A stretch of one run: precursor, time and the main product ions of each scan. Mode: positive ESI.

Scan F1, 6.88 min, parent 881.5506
strong (>30%): 184.0727 270.1440 369.2105 381.2484 454.2632 468.2787 469.2838 626.4238 627.4258 695.4079
medium (5-30%): 228.1735 395.2672 442.2642 509.3091 596.3403 640.4370 669.3911 681.3968 696.4139 766.4476 767.4460 851.4962

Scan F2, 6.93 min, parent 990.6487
strong (>30%): 990.6526
medium (5-30%): 283.1380 481.3007 744.5029 745.4951 930.6264 931.6434
weak (<5%): 120.0807 165.1286 215.1803 228.1348 240.0929 245.1212 252.1415 261.1601 303.1213 368.3182 393.2193 599.1086 621.3713 987.6299 988.6175

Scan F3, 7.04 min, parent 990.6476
strong (>30%): 990.6496
medium (5-30%): 744.5108 930.6302
weak (<5%): 184.0739 195.1030 253.1469 298.3444 349.2001 369.2541 437.1815 452.2900 518.3557 519.2626 524.3287 531.2836 544.4928 587.3525 617.3832 745.5061 746.4980 931.6293 988.6108

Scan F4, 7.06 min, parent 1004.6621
strong (>30%): 1004.6618
medium (5-30%): 758.5110
weak (<5%): 215.1764 394.2404 437.2163 454.2755 497.2818 531.2861 613.4067 759.5220 760.5093 944.6454 945.6277 946.6539 1002.6541

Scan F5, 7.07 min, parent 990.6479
strong (>30%): 990.6479
medium (5-30%): 744.5013
weak (<5%): 211.1395 519.2603 520.2628 745.5036 930.6270 931.6395 988.6414

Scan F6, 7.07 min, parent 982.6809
strong (>30%): 340.2603 368.2524 369.2589 467.3192 524.3433 525.3514 637.4316
medium (5-30%): 231.2033 255.1726 256.1732 270.2220 328.2507 341.2573 346.2606 453.3021 459.3506 468.3240 469.3182 510.3224 623.4182 638.4313 754.5504

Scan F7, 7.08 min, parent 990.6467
strong (>30%): 990.6479
medium (5-30%): 744.4999
weak (<5%): 519.2698 745.5018 746.5144 930.6219 931.6306 988.6290

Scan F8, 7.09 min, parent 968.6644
strong (>30%): 368.2543 453.3056 510.3290
medium (5-30%): 213.1971 255.1702 256.1661 270.2181 286.2377 340.2583 341.2627 346.2575 369.2550 454.3111 455.3117 459.3410 511.3338 516.3616 623.4122
weak (<5%): 355.2669 497.2795 512.3409 722.5217

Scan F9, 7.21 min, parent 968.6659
strong (>30%): 340.2578 368.2530 369.2575 453.3083 510.3283
medium (5-30%): 213.1969 255.1723 256.1712 270.2151 328.2477 341.2623 346.2562 355.2799 377.3216 454.3101 459.3373 467.3227 511.3327 524.3401 623.4120 722.5196 723.5177

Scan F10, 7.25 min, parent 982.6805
strong (>30%): 340.2597 368.2535 467.3230 524.3438
medium (5-30%): 213.1954 255.1692 270.1890 270.2184 341.2646 346.2563 366.2398 369.2553 439.3271 459.3412 468.3237 469.3324 516.3673 525.3485 526.3438 637.4354 638.4335 736.5320

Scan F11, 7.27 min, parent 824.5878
strong (>30%): 184.0733 236.1479 496.3592 512.3578 513.3596 772.5685 788.5581
medium (5-30%): 144.1055 162.1125 200.1283 237.1557 412.2634 442.2768 454.2805 494.3409 495.3578 497.3667 718.4915 754.5498 756.5825 757.5845 773.5776

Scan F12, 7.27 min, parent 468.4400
strong (>30%): 311.2913 368.3516 468.4407
medium (5-30%): 102.0931 113.0937 133.1004 145.1001 147.1204 175.1611 189.1119 237.1069 262.7993 312.2946 328.3164 329.3199 369.3562 394.2852 465.2986 466.2986 466.5316
weak (<5%): 206.1287 268.1133

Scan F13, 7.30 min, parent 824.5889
strong (>30%): 236.1504 402.2508 496.3603 512.3563 513.3604 662.4631 678.4542 772.5773 773.5791
medium (5-30%): 184.0709 478.3493 481.2935 494.3464 497.3666 566.3685 567.3854 661.4814 663.4523 756.5820 774.5718 788.5690 790.5867

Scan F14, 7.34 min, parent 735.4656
strong (>30%): 207.1022 211.0576 223.1295 263.1253 333.1955 335.2199 379.2817 447.2333 463.2684 474.3773 487.2679 501.2838 575.3507 647.3801 648.3795
medium (5-30%): 221.1133 303.1553 461.2490 557.3488 577.3744 613.3700 735.4634

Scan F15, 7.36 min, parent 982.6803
strong (>30%): 340.2583 368.2543 467.3216 524.3441
medium (5-30%): 213.1969 255.1704 270.2170 341.2630 346.2578 369.2586 459.3403 468.3238 516.3624 525.3481 637.4295 736.5283
weak (<5%): 270.1822 271.2214 286.2374 328.2480 439.3272 638.4356

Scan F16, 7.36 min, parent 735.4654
strong (>30%): 207.0983 223.1329 236.1494 263.1245 333.2034 335.2188 407.2461 423.2383 447.2298 461.2458 463.2647 474.3756 485.2878 487.2676 498.3730 501.2846 573.3489 575.3552 589.3713 607.3426 647.3693 735.4593

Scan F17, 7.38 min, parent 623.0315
strong (>30%): 477.9896 540.0067 558.0164 623.0328
medium (5-30%): 289.9429 331.9536 351.9587 353.9548 393.9704 413.9755 415.9732 455.9872 457.9841 475.9947 541.0111
weak (<5%): 269.9357 287.9470 290.9260 291.9399 373.9663 395.9716 478.9890

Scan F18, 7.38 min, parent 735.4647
strong (>30%): 447.2348 461.2503 607.3440
medium (5-30%): 207.0995 263.1244 335.1441 335.2188 423.2306 435.2344 445.2541 448.2387 451.3160 452.3201 463.2648 474.3776 487.2660 557.3428 573.3405 575.3517 608.3515 647.3739 735.4654

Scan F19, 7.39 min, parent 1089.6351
strong (>30%): 666.6358 667.6391 1089.6342
medium (5-30%): 347.1787 553.3139 555.3259 601.3386 629.3654 641.3647 655.3844 667.3728 695.4021 753.4406 771.4369 813.4879 897.5251 931.5483 971.5730 1043.6172 1055.6187 1056.6166 1087.6299

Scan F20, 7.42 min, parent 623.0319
strong (>30%): 477.9890 540.0062 558.0161 623.0307
medium (5-30%): 289.9438 331.9527 351.9604 393.9698 413.9778 415.9725 455.9892 457.9828 475.9945 541.0092
weak (<5%): 287.9492 291.9384 311.9467 329.9590 333.9489 353.9550 476.9938 559.0211

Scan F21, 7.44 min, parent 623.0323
strong (>30%): 477.9901 540.0060 558.0175 623.0316
medium (5-30%): 289.9416 331.9531 351.9599 353.9527 393.9691 413.9767 415.9718 455.9871 457.9825 475.9932 478.9861 541.0081
weak (<5%): 291.9384 311.9477 333.9486 373.9610 395.9680 559.0209

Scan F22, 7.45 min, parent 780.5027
strong (>30%): 184.0739
medium (5-30%): 207.9974 239.2367 282.2760 313.2740 314.2752 467.3735 479.3743 493.3870 571.4742
weak (<5%): 119.0870 133.1009 137.0925 153.1314 182.1229 232.1299 275.2031 302.2437 477.3972 480.3734 505.3857 588.4698

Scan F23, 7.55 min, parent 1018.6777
strong (>30%): 1018.6804
medium (5-30%): 131.0889 139.0787 200.9660 406.2072 705.4814
weak (<5%): 121.0683 152.0849 221.0636 257.2193 262.2197 300.3063 335.2268 370.0845 372.2314 375.2972 452.2676 527.3013 553.2603 591.3392 665.3906 1016.6707

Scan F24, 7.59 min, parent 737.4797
strong (>30%): 263.1251 447.2355 461.2515 474.3770 577.3721 607.3432 737.4763
medium (5-30%): 207.0964 335.1470 423.2353 433.3029 434.3069 445.2600 448.2358 462.2571 475.3785 498.3823 559.3604 573.3410 575.3865 578.3729 608.3503

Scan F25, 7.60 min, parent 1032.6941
strong (>30%): 1032.6979
medium (5-30%): 146.9809 148.1227 161.0946 184.0469 194.1326 201.0844 224.1257 234.0763 275.1640 311.2425 345.2408 353.2564 399.2940 413.2665 544.3444 593.2693 713.3973 758.5489 795.4636 807.5662 1030.6804

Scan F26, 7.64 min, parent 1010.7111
strong (>30%): 368.2533 467.3225 524.3438
medium (5-30%): 213.1971 255.1705 270.2178 286.2363 340.2590 341.2617 356.2759 369.2572 374.2888 439.3285 468.3247 487.3705 525.3480 544.3920 637.4278 638.4362 736.5278
weak (<5%): 270.1797 545.3967

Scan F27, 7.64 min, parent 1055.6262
strong (>30%): 368.2561 467.3223 524.3419 637.4337 1055.6272
medium (5-30%): 333.2018 340.2578 377.1542 389.2311 468.3251 544.3936 571.3170 601.3292 630.3683 643.3908 683.4115 707.4162 721.4282 723.4345 740.4547 793.4901 897.5319

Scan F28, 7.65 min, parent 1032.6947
strong (>30%): 1032.6956
medium (5-30%): 758.5185
weak (<5%): 759.5228 760.5352 944.6440 945.6579 1030.6829

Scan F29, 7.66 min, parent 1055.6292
strong (>30%): 429.2252 629.3671 669.4025 721.4250 739.4360 793.4786 851.4835 897.5382 1009.5967 1055.6321
medium (5-30%): 524.3488 555.3250 589.3336 630.3710 653.3717 667.3790 740.4459 741.4156 741.4410 811.4540 852.4963 898.5481

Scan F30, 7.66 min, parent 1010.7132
strong (>30%): 270.2168 340.2580 368.2518 467.3213 468.3257 524.3453
medium (5-30%): 149.1331 184.1344 255.1686 259.2420 271.2224 288.2309 341.2645 369.2592 374.2934 469.3510 487.3722 488.3652 525.3484 544.3972 637.4252 638.4360

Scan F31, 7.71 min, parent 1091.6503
strong (>30%): 429.2262 629.3638 666.6392 667.6453 741.4519 753.4410 931.5386 933.5507 1089.6301 1091.6586
medium (5-30%): 319.1519 389.2242 417.2207 577.3357 589.3369 599.3624 617.3584 618.3640 641.3740 671.3759 743.4776 773.4351

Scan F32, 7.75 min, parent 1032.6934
strong (>30%): 1032.6949
weak (<5%): 592.6721 758.5155 759.5193 944.6403 945.6354

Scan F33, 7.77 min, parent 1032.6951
strong (>30%): 1032.6929
medium (5-30%): 758.5158
weak (<5%): 133.1052 203.1325 217.1560 223.1186 411.3280 507.2534 536.6166 593.6771 758.4306 759.5195 760.5294 944.6340 945.6434 1014.7228 1030.6956

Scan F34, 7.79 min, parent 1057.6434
strong (>30%): 629.3652 741.4511 811.4645 899.5453 1057.6458
medium (5-30%): 331.1898 445.2512 613.3638 641.3652 643.3833 653.3660 683.4119 695.4091 723.4343 777.4781 795.5022 865.5217 900.5555 969.5500 1011.5997 1023.6385 1055.6356

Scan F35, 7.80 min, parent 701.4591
strong (>30%): 209.1137 211.0603 223.1305 247.1311 303.1590 317.2075 333.2041 335.2152 351.1761 389.2318 391.2437 463.2639 486.2950 487.2639 503.2961 527.2990 567.3299 568.3345 613.3718 614.3754 615.3864 655.4167

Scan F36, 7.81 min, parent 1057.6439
strong (>30%): 589.3348 629.3661 653.3674 723.4443 741.4556 742.4589 795.5040 811.4623 899.5520 1057.6465
medium (5-30%): 389.2299 429.2259 573.3442 601.3340 630.3742 643.3823 655.3769 667.3860 853.5087 900.5508 1011.6001 1055.6292

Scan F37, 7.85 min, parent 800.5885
strong (>30%): 184.0735 236.1486 474.3792 640.4839 732.5768 748.5682
medium (5-30%): 144.1045 402.2488 416.2693 456.3652 475.3799 528.3889 628.4873 638.4874 641.4842 654.4924 656.4811 666.4895 733.5830 749.5806 750.5770 800.5812

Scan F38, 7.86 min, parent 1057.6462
strong (>30%): 629.3686 899.5511 900.5622 1057.6453
medium (5-30%): 405.2258 583.3584 613.3328 641.3696 667.3925 669.3978 683.4132 695.4095 697.4414 739.4483 753.4467 754.4437 813.4683 853.5099 865.5369 1011.6034 1012.6031 1023.6364

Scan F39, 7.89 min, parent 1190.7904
strong (>30%): 1190.7985
medium (5-30%): 758.5059 1188.7872
weak (<5%): 168.1178 227.1306 237.1048 265.2735 286.2333 320.2517 341.3230 368.2518 407.2929 483.2951 524.3400 574.3885 623.4120 702.4460 759.5447 819.5494 944.6354 989.6783 1057.4530

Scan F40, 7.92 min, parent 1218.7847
strong (>30%): 1218.7861
medium (5-30%): 744.4972
weak (<5%): 453.3069 510.3145 623.4109 745.5061 746.5015 777.4800 972.6457 973.6390 1158.7698

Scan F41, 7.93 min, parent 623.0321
strong (>30%): 477.9901 540.0067 558.0168 623.0316
medium (5-30%): 287.9491 311.9489 331.9536 351.9602 373.9614 393.9724 413.9760 415.9722 455.9871 457.9851 475.9946 541.0092 620.7050
weak (<5%): 289.9470 329.9578 353.9567 395.9673 478.9801

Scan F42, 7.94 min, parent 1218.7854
strong (>30%): 1218.7899
medium (5-30%): 184.0726 744.4962 836.5438
weak (<5%): 207.1002 211.1353 213.1128 239.1381 408.1885 455.2520 507.3433 510.3096 643.4634 663.3672 707.4628 747.3621 771.4956 772.5666 780.5621 837.5408 972.6294 1216.7559

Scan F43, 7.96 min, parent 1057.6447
strong (>30%): 333.2017 389.2321 405.2241 571.3399 589.3356 629.3611 639.3869 643.3841 713.4249 743.4603 779.4832 813.4898 867.5466 868.5669 901.5674 902.5742 971.5723 1025.6544 1057.6495
medium (5-30%): 247.1294 641.3686 797.5106

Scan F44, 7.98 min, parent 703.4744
strong (>30%): 209.1155 247.1298 303.1566 335.2182 351.1755 463.2645 486.2946 503.2963 527.2958 528.3028 597.3781 615.3841 616.3876
medium (5-30%): 223.1311 317.2060 373.2379 375.1779 391.2432 445.2490 485.2871 504.2986 598.3781

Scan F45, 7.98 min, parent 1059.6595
strong (>30%): 589.3333 743.4656 901.5681 1059.6586
medium (5-30%): 405.2221 573.3317 627.3849 629.3574 643.3864 655.3720 667.3843 683.3766 701.3807 741.4515 753.4432 797.5089 813.4824 902.5729 971.5735 1013.6172 1025.6616 1057.6444

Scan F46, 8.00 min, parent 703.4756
strong (>30%): 209.1144 211.0585 223.1324 303.1559 311.1451 317.2059 335.2164 351.1779 391.2445 445.2540 463.2655 475.2658 502.3639 527.2955 597.3778 615.3867
medium (5-30%): 139.0360 247.1314 295.1506 464.2727 598.3798 616.3885

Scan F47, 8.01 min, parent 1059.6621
strong (>30%): 589.3366 901.5641 902.5660 1013.6209 1059.6586
medium (5-30%): 429.2213 557.3467 571.3151 573.3389 587.3526 601.3346 603.3483 613.3395 629.3616 643.3822 653.3585 725.4656 741.4435 743.4666 755.4525 813.4757 867.5653

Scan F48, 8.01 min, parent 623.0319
strong (>30%): 477.9889 540.0059 558.0161 623.0316
medium (5-30%): 287.9466 291.9370 329.9559 331.9526 351.9596 353.9550 373.9593 393.9691 413.9753 415.9707 455.9869 457.9846 475.9937 478.9896 541.0083 559.0160 620.7047
weak (<5%): 289.9419

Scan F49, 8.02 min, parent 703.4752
strong (>30%): 463.2679 487.2652
medium (5-30%): 207.1011 209.1176 211.0595 223.1309 263.1256 335.1455 335.2212 391.2116 391.2458 445.2527 446.2623 464.2662 475.2686 488.2685 557.3461 575.3557 576.3553 597.3765 615.3873 616.3901

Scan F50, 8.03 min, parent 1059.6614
strong (>30%): 901.5660 1059.6610
medium (5-30%): 543.2957 589.3333 601.3337 613.3352 629.3293 629.3645 683.3727 741.4570 743.4691 753.4363 758.5171 759.5175 773.4397 855.5245 867.5626 902.5721 971.5645 1013.6265 1025.6538 1026.6598

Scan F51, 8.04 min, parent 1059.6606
strong (>30%): 901.5571 1059.6605
medium (5-30%): 333.2061 389.2248 445.2620 461.2510 487.2639 569.3476 587.3554 589.3315 601.3356 613.3395 627.3508 629.3615 713.4528 753.4615 758.5154 759.5156 867.5594 1013.6204 1014.6275 1025.6608

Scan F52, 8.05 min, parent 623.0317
strong (>30%): 477.9883 540.0051 558.0152 623.0328
medium (5-30%): 289.9449 290.9262 331.9526 351.9615 393.9698 413.9785 415.9726 455.9882 457.9841 475.9948 478.9803 541.0057 620.7081
weak (<5%): 269.9392 287.9471 291.9398 353.9566 395.9641

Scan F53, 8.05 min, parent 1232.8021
strong (>30%): 1232.8029
medium (5-30%): 758.5240 759.5070
weak (<5%): 184.0809 214.0534 217.1029 228.0940 239.2389 260.1028 261.2145 353.2982 367.2124 375.2117 455.2406 457.2666 484.3015 507.1909 673.4838 693.4239 703.4721 807.5789 986.6654

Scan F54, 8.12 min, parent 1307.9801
strong (>30%): 451.3174
medium (5-30%): 452.3206 469.3282 470.3311 879.6472 880.6498
weak (<5%): 453.3241 471.3342 492.3449 881.6548

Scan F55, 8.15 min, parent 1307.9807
strong (>30%): 451.3168 452.3203
medium (5-30%): 469.3254 470.3337
weak (<5%): 185.1341 227.1382 279.1297 281.1832 395.2570 409.2671 451.2506 451.4638 453.3277 471.3350 521.2896 575.4915 629.4237 879.4561 879.6562 880.6552

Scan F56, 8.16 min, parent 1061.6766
strong (>30%): 1061.6801
medium (5-30%): 333.2054 531.3237 573.3441 589.3347 601.3357 603.3436 629.3688 699.4443 715.4308 743.4644 757.4852 811.4942 813.4798 901.5688 903.5829 904.5865 973.5858 974.5923 1015.6409 1027.6771 1059.6539

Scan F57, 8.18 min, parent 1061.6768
strong (>30%): 1061.6774
medium (5-30%): 333.2037 573.3403 587.3542 589.3376 603.3505 613.3348 629.3658 643.3823 699.4479 715.4376 741.4617 743.4652 755.4676 773.4425 813.4707 901.5670 903.5841 904.5824 973.5895 974.5918 1027.6688

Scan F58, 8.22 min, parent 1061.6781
strong (>30%): 933.5539 1061.6746
medium (5-30%): 333.1992 587.3505 589.3304 601.3364 602.3356 613.3378 627.3635 628.3513 629.3585 739.4672 741.4631 755.4541 773.4454 901.5626 902.5596 934.5596 973.5790 1027.6849 1058.6455 1059.6534

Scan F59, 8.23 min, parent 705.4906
strong (>30%): 463.2656 487.2657 575.3558 617.4021
medium (5-30%): 207.0995 211.0579 223.1313 263.1262 335.1457 335.2186 391.2097 391.2437 423.2352 445.2545 446.2627 464.2704 475.2658 488.2706 557.3455 576.3572 599.3914 618.4047

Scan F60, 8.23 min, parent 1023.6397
strong (>30%): 340.3940
medium (5-30%): 341.3965 445.2591 555.3289 629.3633 653.3683 669.3988 709.4263 721.4307 733.4332 739.4399 779.4713 780.4742 819.5007 820.5023 847.5306 865.5398 866.5519 937.5720 977.6010 978.5994 1023.6387

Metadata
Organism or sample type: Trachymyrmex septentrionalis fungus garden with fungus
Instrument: maXis
Method: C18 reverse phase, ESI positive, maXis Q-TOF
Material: fungus garden
Strain: JKS1884
Extract: dichloromethane-methanol 2:1
Study: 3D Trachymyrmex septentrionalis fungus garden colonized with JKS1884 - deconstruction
